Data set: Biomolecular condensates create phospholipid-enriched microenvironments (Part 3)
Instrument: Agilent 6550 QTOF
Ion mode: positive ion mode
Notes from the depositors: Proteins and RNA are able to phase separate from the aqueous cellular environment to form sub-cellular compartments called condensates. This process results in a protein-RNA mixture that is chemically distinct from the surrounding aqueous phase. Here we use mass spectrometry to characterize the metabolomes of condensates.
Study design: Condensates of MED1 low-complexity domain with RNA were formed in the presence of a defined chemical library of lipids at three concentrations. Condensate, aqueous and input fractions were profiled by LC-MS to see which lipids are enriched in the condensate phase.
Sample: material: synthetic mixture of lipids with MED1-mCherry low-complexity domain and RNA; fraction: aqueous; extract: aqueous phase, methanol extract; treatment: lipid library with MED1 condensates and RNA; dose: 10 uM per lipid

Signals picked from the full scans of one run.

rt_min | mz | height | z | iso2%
2.05 | 272.222 | 3.7e4 | - | -
2.06 | 226.180 | 3.2e5 | - | -
2.06 | 308.207 | 1.4e5 | 1 | -
2.06 | 295.208 | 8.2e4 | - | -
2.06 | 415.211 | 6.1e4 | 1 | -
2.06 | 291.181 | 6.0e4 | - | -
2.11 | 146.081 | 5.7e4 | - | -
2.13 | 244.191 | 3.1e5 | - | -
2.13 | 354.228 | 7.6e4 | - | -
2.13 | 276.195 | 3.8e4 | - | -
2.15 | 792.629 | 2.3e5 | 1 | 17
2.15 | 904.693 | 1.1e5 | 1 | 15
2.15 | 230.175 | 4.1e4 | 1 | -
2.19 | 212.164 | 4.3e4 | - | -
2.21 | 351.227 | 8.3e4 | 1 | -
2.21 | 168.102 | 4.5e4 | - | -
2.26 | 876.661 | 3.7e4 | 1 | -
2.33 | 250.987 | 1.7e5 | - | -
2.36 | 208.170 | 2.2e5 | - | -
2.36 | 276.268 | 9.2e4 | - | -
2.36 | 538.443 | 5.3e4 | 1 | -
2.36 | 209.168 | 3.6e4 | - | -
2.38 | 378.239 | 1.8e5 | 1 | -
2.38 | 248.237 | 1.5e5 | 1 | -
2.39 | 519.487 | 3.6e4 | 1 | -
2.41 | 317.084 | 1.4e5 | - | -
2.41 | 424.451 | 5.9e4 | 1 | -
2.41 | 318.315 | 5.3e4 | - | -
2.41 | 452.482 | 4.8e4 | 1 | -
2.41 | 483.378 | 4.2e4 | 1 | -
2.41 | 517.472 | 3.7e4 | 1 | -
2.43 | 220.206 | 2.0e5 | 1 | -
2.43 | 360.362 | 1.3e5 | 1 | -
2.43 | 234.221 | 1.3e5 | 1 | -
2.43 | 396.420 | 9.9e4 | 1 | -
2.43 | 326.378 | 9.1e4 | 1 | -
2.43 | 290.284 | 8.3e4 | - | -
2.43 | 482.380 | 3.7e4 | - | -
2.44 | 332.331 | 2.6e5 | 1 | -
2.44 | 340.357 | 1.8e5 | 1 | -
2.44 | 368.388 | 1.4e5 | 1 | -
2.44 | 262.252 | 9.9e4 | - | -
2.44 | 292.226 | 6.6e4 | - | -
2.44 | 390.358 | 5.8e4 | 1 | -
2.44 | 298.346 | 5.7e4 | - | -
2.44 | 298.310 | 4.6e4 | - | -
2.46 | 312.326 | 2.4e5 | 1 | -
2.46 | 192.174 | 1.7e5 | 1 | -
2.46 | 206.190 | 1.6e5 | - | -
2.46 | 270.279 | 6.2e4 | - | -
2.46 | 304.299 | 6.0e4 | 1 | -
2.46 | 236.200 | 3.9e4 | - | -
2.46 | 250.144 | 3.9e4 | - | -
2.46 | 290.248 | 3.6e4 | - | -
2.48 | 242.284 | 3.3e5 | 1 | -
2.48 | 284.295 | 2.4e5 | 1 | -
2.48 | 276.232 | 4.5e4 | - | -
2.49 | 350.058 | 2.8e6 | 1 | 16
2.49 | 196.046 | 1.6e5 | - | -
2.49 | 256.263 | 1.3e5 | - | -
2.49 | 178.158 | 1.2e5 | - | -
2.49 | 258.241 | 9.6e4 | - | -
2.49 | 149.009 | 8.8e4 | - | -
2.49 | 209.200 | 8.4e4 | - | -
2.49 | 262.215 | 6.8e4 | - | -
2.49 | 250.215 | 6.5e4 | - | -
2.49 | 233.190 | 6.1e4 | - | -
2.49 | 264.195 | 5.9e4 | - | -
2.49 | 242.247 | 4.3e4 | - | -
2.49 | 354.052 | 3.6e4 | - | -
2.49 | 222.185 | 3.6e4 | - | -
2.51 | 219.174 | 1.0e6 | - | -
2.51 | 266.211 | 1.0e6 | 1 | -
2.51 | 262.180 | 2.8e5 | 1 | -
2.51 | 228.231 | 1.4e5 | - | -
2.51 | 195.185 | 1.2e5 | - | -
2.51 | 163.075 | 8.9e4 | - | -
2.51 | 194.154 | 5.7e4 | - | -
2.51 | 288.288 | 4.9e4 | - | -
2.51 | 364.072 | 4.0e4 | - | -
2.53 | 279.206 | 1.6e6 | 1 | -
2.53 | 348.042 | 2.5e5 | 1 | -
2.53 | 181.169 | 1.5e5 | - | -
2.53 | 137.095 | 1.5e5 | - | -
2.53 | 164.143 | 1.4e5 | - | -
2.53 | 214.179 | 1.1e5 | - | -
2.53 | 210.185 | 1.0e5 | - | -
2.53 | 590.206 | 1.0e5 | 1 | -
2.53 | 290.268 | 1.0e5 | - | -
2.53 | 193.159 | 8.6e4 | - | -
2.53 | 466.175 | 7.3e4 | - | -
2.53 | 573.180 | 6.7e4 | 1 | -
2.53 | 248.200 | 5.7e4 | - | -
2.53 | 250.180 | 4.4e4 | - | -
2.53 | 166.122 | 4.2e4 | - | -
2.53 | 214.215 | 4.1e4 | - | -
2.53 | 222.148 | 4.0e4 | - | -
2.54 | 244.205 | 4.4e5 | - | -
2.54 | 254.175 | 2.7e5 | - | -
2.54 | 274.273 | 1.7e5 | - | -
2.54 | 242.175 | 1.7e5 | - | -
2.54 | 167.154 | 1.6e5 | - | -
2.54 | 211.180 | 1.1e5 | - | -
2.54 | 236.164 | 8.0e4 | - | -
2.54 | 234.185 | 4.7e4 | - | -
2.54 | 186.184 | 4.3e4 | - | -
2.56 | 277.192 | 2.0e7 | 1 | -
2.56 | 295.202 | 5.4e5 | 1 | -
2.56 | 130.158 | 3.5e5 | - | -
2.56 | 226.180 | 3.2e5 | - | -
2.56 | 282.206 | 2.3e5 | - | -
2.56 | 153.090 | 9.6e4 | - | -
2.56 | 258.149 | 4.0e4 | - | -
2.58 | 170.117 | 4.8e5 | 1 | 5
2.58 | 275.175 | 4.3e5 | - | -
2.58 | 153.138 | 1.2e5 | - | -
2.58 | 150.127 | 1.1e5 | - | -
2.58 | 709.093 | 6.2e4 | 1 | -
2.58 | 238.179 | 4.7e4 | - | -
2.58 | 253.191 | 4.0e4 | - | -
2.59 | 198.149 | 5.3e5 | 1 | -
2.59 | 123.080 | 3.0e5 | - | -
2.59 | 139.123 | 1.5e5 | - | -
2.59 | 158.096 | 1.4e5 | - | -
2.59 | 220.170 | 7.3e4 | - | -
2.59 | 185.165 | 6.7e4 | - | -
2.61 | 235.180 | 3.9e5 | - | -
2.61 | 182.154 | 3.3e5 | 1 | -
2.61 | 180.138 | 6.5e4 | - | -
2.61 | 214.144 | 5.2e4 | - | -
2.62 | 557.098 | 2.7e6 | 1 | 26
2.62 | 362.058 | 3.9e5 | 1 | 18
2.62 | 208.046 | 3.3e5 | 1 | 9
2.62 | 403.085 | 2.3e5 | 1 | 17
2.62 | 179.019 | 1.5e5 | - | -
2.62 | 125.107 | 1.1e5 | - | -
2.62 | 561.091 | 8.4e4 | - | -
2.62 | 130.122 | 3.7e4 | - | -
2.64 | 331.259 | 2.9e5 | 1 | -
2.64 | 138.091 | 2.3e5 | - | -
2.64 | 136.112 | 1.5e5 | 1 | -
2.64 | 149.010 | 8.7e4 | - | -
2.64 | 116.107 | 7.1e4 | - | -
2.66 | 154.122 | 5.5e5 | 1 | -
2.66 | 516.208 | 3.4e5 | 1 | 13
2.66 | 196.133 | 2.5e5 | 1 | -
2.66 | 764.136 | 2.5e5 | 1 | 40
2.66 | 102.127 | 2.0e5 | - | -
2.66 | 521.163 | 9.9e4 | 1 | -
2.66 | 502.192 | 6.6e4 | 1 | -
2.66 | 569.097 | 5.8e4 | 1 | 36
2.66 | 115.122 | 4.9e4 | - | -
2.66 | 111.091 | 4.6e4 | - | -
2.67 | 168.011 | 8.5e4 | - | -
2.67 | 184.046 | 7.7e4 | - | -
2.67 | 555.293 | 6.0e4 | - | -
2.67 | 178.122 | 5.9e4 | - | -
2.67 | 563.096 | 4.1e4 | 2 | -
2.67 | 313.273 | 3.7e4 | - | -
2.69 | 122.096 | 7.9e4 | - | -
2.69 | 674.462 | 7.4e4 | - | -
2.69 | 154.087 | 5.7e4 | - | -
2.69 | 152.107 | 5.3e4 | - | -
2.69 | 276.195 | 3.9e4 | - | -
2.71 | 331.054 | 8.8e4 | - | -
2.71 | 299.162 | 4.7e4 | - | -
2.72 | 310.202 | 9.0e5 | 1 | 6
2.72 | 294.207 | 4.9e5 | - | -
2.72 | 773.587 | 1.5e5 | 1 | 19
2.72 | 292.115 | 7.7e4 | - | -
2.72 | 368.254 | 7.6e4 | - | -
2.72 | 321.316 | 4.2e4 | - | -
2.74 | 160.061 | 2.2e5 | - | -
2.74 | 132.066 | 8.6e4 | - | -
2.74 | 288.181 | 7.6e4 | - | -
2.74 | 209.118 | 4.4e4 | - | -
2.76 | 293.101 | 2.2e7 | 1 | 2
2.76 | 860.667 | 1.3e5 | 1 | -
2.76 | 176.092 | 1.2e5 | - | -
2.76 | 371.076 | 8.4e4 | - | -
2.77 | 307.115 | 4.4e4 | - | -
2.79 | 158.082 | 5.9e4 | - | -
2.81 | 237.113 | 3.0e5 | 1 | -
2.81 | 325.202 | 7.4e4 | - | -
2.82 | 195.123 | 5.4e5 | - | -
2.82 | 212.151 | 5.0e4 | - | -
2.82 | 217.105 | 4.9e4 | - | -
2.86 | 420.333 | 8.1e4 | 1 | -
2.86 | 832.636 | 6.8e4 | 1 | -
2.87 | 259.131 | 6.6e4 | - | -
2.89 | 251.237 | 7.1e4 | - | -
2.96 | 247.093 | 4.6e4 | - | -
2.96 | 223.206 | 4.4e4 | - | -
3.00 | 790.590 | 1.6e5 | 1 | -
3.00 | 260.167 | 6.7e4 | - | -
3.06 | 293.179 | 1.9e6 | 1 | -
3.06 | 277.199 | 1.6e6 | 1 | -
3.06 | 904.694 | 1.6e5 | 1 | 16
3.06 | 266.219 | 8.2e4 | - | -
3.06 | 325.208 | 6.3e4 | - | -
3.07 | 160.067 | 1.9e5 | - | -
3.07 | 279.212 | 7.5e4 | - | -
3.07 | 362.061 | 6.8e4 | - | -
3.07 | 198.156 | 6.6e4 | - | -
3.07 | 292.192 | 4.9e4 | - | -
3.07 | 331.262 | 4.8e4 | - | -
3.07 | 238.123 | 4.0e4 | - | -
3.07 | 307.115 | 3.6e4 | - | -
3.10 | 139.057 | 9.7e4 | - | -
3.10 | 121.046 | 4.9e4 | - | -
3.14 | 235.100 | 1.7e5 | - | -
3.14 | 221.124 | 8.5e4 | - | -
3.14 | 251.244 | 7.0e4 | - | -
3.15 | 132.072 | 7.0e4 | - | -
3.15 | 121.056 | 3.8e4 | - | -
3.19 | 876.662 | 7.4e4 | 1 | -
3.19 | 292.121 | 5.4e4 | - | -
3.19 | 254.182 | 4.7e4 | - | -
3.19 | 223.213 | 4.6e4 | - | -
3.20 | 159.083 | 8.4e4 | - | -
3.24 | 293.107 | 2.0e7 | 1 | -
3.24 | 131.088 | 9.2e4 | - | -
3.24 | 208.053 | 5.7e4 | - | -
3.24 | 296.113 | 5.2e4 | - | -
3.27 | 835.619 | 5.5e4 | - | -
3.30 | 239.150 | 5.1e5 | - | -
3.30 | 256.177 | 1.8e5 | 1 | -
3.32 | 245.114 | 6.2e4 | - | -
3.32 | 208.047 | 5.4e4 | - | -
3.37 | 834.616 | 1.2e5 | - | -
3.37 | 250.130 | 1.1e5 | - | -
3.37 | 254.175 | 4.4e4 | - | -
3.40 | 948.719 | 1.6e5 | 1 | 18
3.48 | 294.206 | 2.8e5 | - | -
3.57 | 920.688 | 6.9e4 | 1 | -
3.73 | 227.176 | 1.8e5 | 1 | -
3.75 | 879.645 | 4.2e4 | - | -
3.80 | 878.641 | 8.6e4 | - | -
3.83 | 300.202 | 6.2e5 | 1 | -
3.83 | 283.176 | 3.3e5 | 1 | -
3.83 | 305.157 | 5.0e4 | - | -
3.88 | 505.390 | 4.0e4 | - | -
3.90 | 992.746 | 1.4e5 | 1 | 19
4.10 | 964.714 | 6.3e4 | 1 | -
4.13 | 220.170 | 4.8e4 | - | -
4.15 | 131.082 | 1.5e5 | - | -
4.18 | 143.082 | 1.2e5 | - | -
4.20 | 293.100 | 2.1e7 | 1 | 2
4.20 | 189.087 | 4.5e5 | 1 | -
4.20 | 187.072 | 2.0e5 | - | -
4.20 | 159.076 | 1.4e5 | - | -
4.20 | 198.149 | 8.2e4 | - | -
4.20 | 60.044 | 4.2e4 | - | -
4.21 | 160.061 | 2.2e5 | - | -
4.21 | 247.093 | 7.7e4 | - | -
4.30 | 296.106 | 5.5e4 | - | -
4.31 | 260.166 | 7.0e4 | - | -
4.33 | 922.668 | 5.6e4 | 1 | -
4.34 | 293.172 | 1.9e6 | - | -
4.34 | 294.192 | 2.8e5 | - | -
4.34 | 930.191 | 8.7e4 | - | -
4.43 | 1036.772 | 1.3e5 | - | -
4.44 | 89.071 | 4.2e4 | - | -
4.48 | 527.404 | 5.8e4 | 2 | -
4.51 | 1037.775 | 7.5e4 | - | -
4.51 | 348.043 | 5.9e4 | - | -
4.53 | 344.229 | 9.3e5 | 1 | 3
4.53 | 327.202 | 1.4e5 | - | -
4.53 | 349.184 | 3.8e4 | - | -
4.61 | 132.066 | 8.6e4 | - | -
4.66 | 251.237 | 7.3e4 | - | -
4.69 | 325.201 | 6.2e4 | - | -
4.74 | 1008.740 | 5.4e4 | - | -
4.76 | 237.113 | 2.4e5 | 1 | -
4.81 | 311.203 | 9.0e4 | - | -
4.81 | 238.145 | 4.0e4 | - | -
4.91 | 294.206 | 2.8e5 | - | -
5.01 | 277.192 | 1.7e6 | 1 | -
5.07 | 275.175 | 4.6e4 | - | -
5.14 | 1080.798 | 1.4e5 | 1 | 21
5.14 | 549.417 | 1.0e5 | 2 | -
5.14 | 292.114 | 9.9e4 | - | -
5.14 | 966.693 | 4.3e4 | 1 | -
5.27 | 388.255 | 9.0e5 | 1 | 3
5.30 | 371.228 | 5.4e4 | - | -
5.35 | 535.401 | 4.9e4 | 2 | -
5.37 | 1052.766 | 6.2e4 | 1 | -
5.55 | 208.170 | 6.4e4 | - | -
5.65 | 350.059 | 1.7e5 | - | -
5.65 | 1010.719 | 3.7e4 | - | -
5.68 | 1124.824 | 1.4e5 | 1 | 22
5.70 | 571.430 | 2.0e5 | 2 | -
5.78 | 295.204 | 1.2e5 | - | -
5.83 | 1096.792 | 7.2e4 | 1 | -
5.85 | 557.414 | 9.1e4 | 2 | -
5.92 | 432.281 | 7.2e5 | 1 | 4
5.92 | 235.180 | 5.8e4 | - | -
6.03 | 536.391 | 3.8e4 | - | -
6.07 | 593.443 | 2.8e5 | 2 | -
6.07 | 1168.850 | 1.4e5 | 1 | 23
6.21 | 579.427 | 1.3e5 | 2 | -
6.21 | 1140.818 | 6.1e4 | 1 | -
6.40 | 138.092 | 5.2e4 | - | -
6.41 | 615.457 | 3.6e5 | 2 | -
6.41 | 1212.876 | 1.1e5 | 1 | 25
6.45 | 476.308 | 5.4e5 | 1 | -
6.46 | 558.404 | 4.3e4 | 2 | -
6.56 | 453.344 | 2.2e5 | 1 | -
6.56 | 601.441 | 1.5e5 | 2 | -
6.56 | 1184.844 | 4.6e4 | 1 | -
6.61 | 764.136 | 1.9e5 | 1 | 38
6.73 | 1256.901 | 7.6e4 | 1 | -
6.74 | 637.469 | 3.3e5 | 2 | -
6.78 | 580.417 | 3.9e4 | - | -
6.88 | 623.454 | 1.5e5 | 2 | -
6.89 | 351.151 | 4.4e4 | - | -
6.91 | 520.333 | 4.0e5 | 1 | -
7.01 | 134.081 | 5.5e4 | - | -
7.03 | 1300.927 | 4.7e4 | 1 | -
7.04 | 659.483 | 3.3e5 | 2 | -
7.08 | 331.260 | 3.7e4 | - | -
7.09 | 602.431 | 3.6e4 | 2 | -
7.16 | 371.076 | 1.3e5 | - | -
7.16 | 102.128 | 3.6e4 | - | -
7.17 | 645.467 | 1.4e5 | 2 | -
7.29 | 294.192 | 2.0e5 | - | -
7.32 | 681.496 | 3.1e5 | 2 | -
7.32 | 609.146 | 4.3e4 | - | -
7.34 | 317.057 | 1.0e5 | - | -
7.34 | 921.244 | 8.7e4 | 1 | -
7.36 | 235.093 | 3.4e5 | 1 | -
7.36 | 564.360 | 3.3e5 | 1 | -
7.46 | 667.480 | 1.3e5 | 2 | -
7.57 | 703.509 | 2.6e5 | 2 | -
7.64 | 565.084 | 6.2e4 | - | -
7.64 | 403.085 | 4.4e4 | - | -
7.65 | 557.098 | 8.1e5 | 1 | 26
7.69 | 294.178 | 1.5e5 | - | -
7.70 | 689.493 | 1.0e5 | 2 | -
7.72 | 427.389 | 4.2e4 | - | -
7.75 | 608.386 | 2.3e5 | 1 | 7
7.79 | 127.073 | 3.5e5 | 1 | -
7.82 | 725.522 | 1.9e5 | 2 | -
7.82 | 362.059 | 9.8e4 | - | -
7.83 | 208.046 | 6.8e4 | - | -
7.85 | 399.358 | 7.1e4 | 1 | -
7.92 | 194.103 | 1.3e5 | - | -
7.97 | 711.506 | 7.2e4 | 2 | -
8.03 | 371.327 | 1.6e5 | 1 | -
8.05 | 747.535 | 1.1e5 | 2 | -
8.05 | 629.153 | 7.6e4 | - | -
8.05 | 275.110 | 4.8e4 | - | -
8.07 | 331.054 | 8.4e4 | - | -
8.07 | 764.136 | 6.5e4 | 1 | 38
8.15 | 652.412 | 1.8e5 | 1 | 8
8.20 | 733.519 | 4.6e4 | 2 | -
8.22 | 190.071 | 1.5e5 | 1 | -
8.23 | 343.296 | 4.3e5 | 1 | 3
8.23 | 176.055 | 2.7e5 | 1 | -
8.23 | 130.050 | 4.6e4 | - | -
8.23 | 346.010 | 3.7e4 | - | -
8.27 | 230.064 | 9.2e4 | - | -
8.31 | 315.081 | 3.8e6 | 1 | 2
8.31 | 769.548 | 7.6e4 | 2 | -
8.40 | 221.117 | 9.2e4 | - | -
8.40 | 208.154 | 3.9e4 | - | -
8.45 | 734.570 | 2.4e5 | 1 | 11
8.45 | 319.137 | 5.1e4 | 1 | -
8.48 | 343.111 | 4.8e4 | 1 | -
8.50 | 332.184 | 7.8e4 | - | -
8.50 | 376.210 | 5.4e4 | 1 | -
8.53 | 696.438 | 1.3e5 | 1 | 9
8.55 | 214.033 | 7.9e4 | - | -
8.58 | 274.104 | 1.0e5 | - | -
8.58 | 180.087 | 7.0e4 | - | -
8.58 | 791.562 | 5.2e4 | 2 | -
8.58 | 192.050 | 5.1e4 | - | -
8.61 | 178.071 | 9.5e4 | - | -
8.70 | 294.207 | 2.2e5 | - | -
8.70 | 124.087 | 6.9e4 | - | -
8.70 | 223.206 | 4.7e4 | 1 | -
8.70 | 792.629 | 4.5e4 | 1 | 19
8.71 | 292.191 | 3.6e4 | - | -
8.78 | 622.446 | 9.1e5 | 1 | 7
8.78 | 700.422 | 5.3e4 | 1 | 14
8.83 | 358.209 | 3.7e4 | 1 | -
8.88 | 131.045 | 4.8e4 | - | -
8.89 | 264.083 | 8.8e5 | 1 | 2
8.89 | 234.085 | 9.8e4 | - | -
8.89 | 233.077 | 4.5e4 | - | -
8.91 | 286.065 | 1.5e5 | 1 | -
8.91 | 335.233 | 1.1e5 | 1 | -
8.91 | 740.464 | 1.0e5 | 1 | 10
8.91 | 322.133 | 7.0e4 | 1 | -
8.94 | 559.520 | 4.4e4 | 1 | -
8.96 | 134.045 | 3.2e5 | 1 | -
8.98 | 547.520 | 1.1e5 | 1 | 8
8.98 | 88.039 | 8.0e4 | - | -
8.98 | 461.359 | 6.5e4 | 1 | -
8.99 | 205.083 | 6.1e4 | 1 | -
